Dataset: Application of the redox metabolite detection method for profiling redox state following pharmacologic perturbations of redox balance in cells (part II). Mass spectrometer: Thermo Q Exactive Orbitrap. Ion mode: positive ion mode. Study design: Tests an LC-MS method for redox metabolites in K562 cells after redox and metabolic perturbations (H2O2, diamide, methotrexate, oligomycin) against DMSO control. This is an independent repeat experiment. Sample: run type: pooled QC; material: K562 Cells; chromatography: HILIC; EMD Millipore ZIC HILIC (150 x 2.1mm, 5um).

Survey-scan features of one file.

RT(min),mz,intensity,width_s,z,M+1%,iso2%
11.81,212.086,5.3e4,13,-,-,-
11.81,657.123,4.5e4,9,-,-,-
11.81,357.282,4.3e4,131,-,-,-
11.81,136.087,4.1e4,63,-,-,-
11.81,89.060,3.7e4,33,-,-,-
11.81,186.149,3.4e4,9,-,-,-
11.81,122.006,3.4e4,31,-,-,-
11.81,128.082,3.2e4,26,-,-,-
11.81,141.051,3.1e4,39,-,-,-
11.81,259.956,2.8e4,11,-,-,-
11.81,358.295,2.7e4,13,-,-,-
11.85,307.083,1.2e5,15,-,-,-
11.85,635.142,9.8e4,15,-,-,-
11.85,444.031,5.7e4,39,-,-,-
11.85,280.162,4.7e4,96,-,-,-
11.85,376.892,4.0e4,26,-,-,-
11.85,177.148,3.9e4,59,-,-,-
11.85,128.071,3.8e4,57,-,-,-
11.85,454.097,3.7e4,9,-,-,-
11.85,234.918,3.7e4,20,-,-,-
11.85,163.098,3.6e4,46,-,-,-
11.85,256.175,3.4e4,15,-,-,-
11.85,192.138,3.1e4,15,-,-,-
11.85,181.108,3.0e4,20,-,-,-
11.85,217.107,3.0e4,11,-,-,-
11.85,73.065,3.0e4,26,-,-,-
11.85,268.893,3.0e4,11,-,-,-
11.85,760.218,3.0e4,24,-,-,-
11.85,237.170,2.8e4,15,-,-,-
11.85,251.070,2.7e4,11,-,-,-
11.89,130.086,4.3e4,53,-,-,-
11.89,344.228,3.9e4,26,-,-,-
11.89,364.136,3.5e4,13,-,-,-
11.89,201.160,3.3e4,18,-,-,-
11.89,590.088,2.8e4,9,-,-,-
11.89,140.107,2.7e4,18,-,-,-
11.92,212.105,4.8e4,11,-,-,-
11.92,164.128,3.9e4,13,-,-,-
11.92,191.128,3.5e4,20,-,-,-
11.92,89.107,3.2e4,13,-,-,-
11.96,298.187,4.3e4,11,-,-,-
11.96,219.983,4.1e4,22,-,-,-
11.96,253.179,3.9e4,9,-,-,-
11.96,664.460,3.7e4,26,-,-,-
11.96,226.159,3.5e4,39,-,-,-
11.96,421.321,3.0e4,24,-,-,-
11.96,185.154,2.9e4,18,-,-,-
12.00,139.018,7.9e4,61,-,-,-
12.00,249.071,4.4e4,11,-,-,-
12.00,436.342,4.4e4,79,-,-,-
12.00,463.147,4.0e4,39,-,-,-
12.00,272.138,3.7e4,55,-,-,-
12.00,157.097,3.6e4,57,-,-,-
12.00,198.112,3.4e4,15,-,-,-
12.00,147.113,3.4e4,13,-,-,-
12.00,83.060,3.4e4,13,-,-,-
12.00,127.075,3.3e4,31,-,-,-
12.00,304.175,3.1e4,9,-,-,-
12.00,626.901,3.0e4,24,-,-,-
12.00,214.180,3.0e4,11,-,-,-
12.03,339.345,1.2e5,339,-,-,-
12.03,507.946,5.7e4,24,-,-,-
12.03,262.897,5.3e4,33,-,-,-
12.03,648.885,4.1e4,18,-,-,-
12.03,221.017,3.8e4,50,-,-,-
12.03,341.270,3.7e4,13,-,-,-
12.03,485.979,3.4e4,11,-,-,-
12.03,236.113,3.4e4,13,-,-,-
12.03,604.921,3.3e4,18,-,-,-
12.03,239.128,3.2e4,24,-,-,-
12.03,204.124,3.0e4,24,-,-,-
12.07,212.084,5.9e4,55,-,-,-
12.07,528.941,5.2e4,18,-,-,-
12.07,166.098,3.7e4,85,-,-,-
12.07,563.948,3.5e4,15,-,-,-
12.07,200.164,3.2e4,24,-,-,-
12.07,126.066,3.0e4,15,-,-,-
12.07,252.144,3.0e4,9,-,-,-
12.10,382.836,1.1e5,9,-,-,-
12.10,218.975,1.1e5,15,-,-,-
12.10,506.958,9.6e4,22,-,-,-
12.10,202.997,9.2e4,15,-,-,-
12.10,224.979,8.9e4,15,-,-,-
12.10,284.869,7.3e4,13,-,-,-
12.10,260.001,6.9e4,13,-,-,-
12.10,244.023,6.4e4,13,-,-,-
12.10,354.026,5.0e4,13,-,-,-
12.10,177.948,4.7e4,11,-,-,-
12.10,297.897,4.6e4,9,-,-,-
12.10,198.896,4.6e4,15,-,-,-
12.10,244.118,4.4e4,9,-,-,-
12.10,137.983,4.4e4,9,-,-,-
12.10,524.955,4.3e4,15,-,-,-
12.10,223.945,4.1e4,13,-,-,-
12.10,278.862,4.0e4,9,-,-,-
12.10,474.378,4.0e4,18,-,-,-
12.10,137.082,3.8e4,44,-,-,-
12.10,508.943,3.5e4,15,-,-,-
12.10,180.102,3.5e4,46,-,-,-
12.10,113.060,3.0e4,26,-,-,-
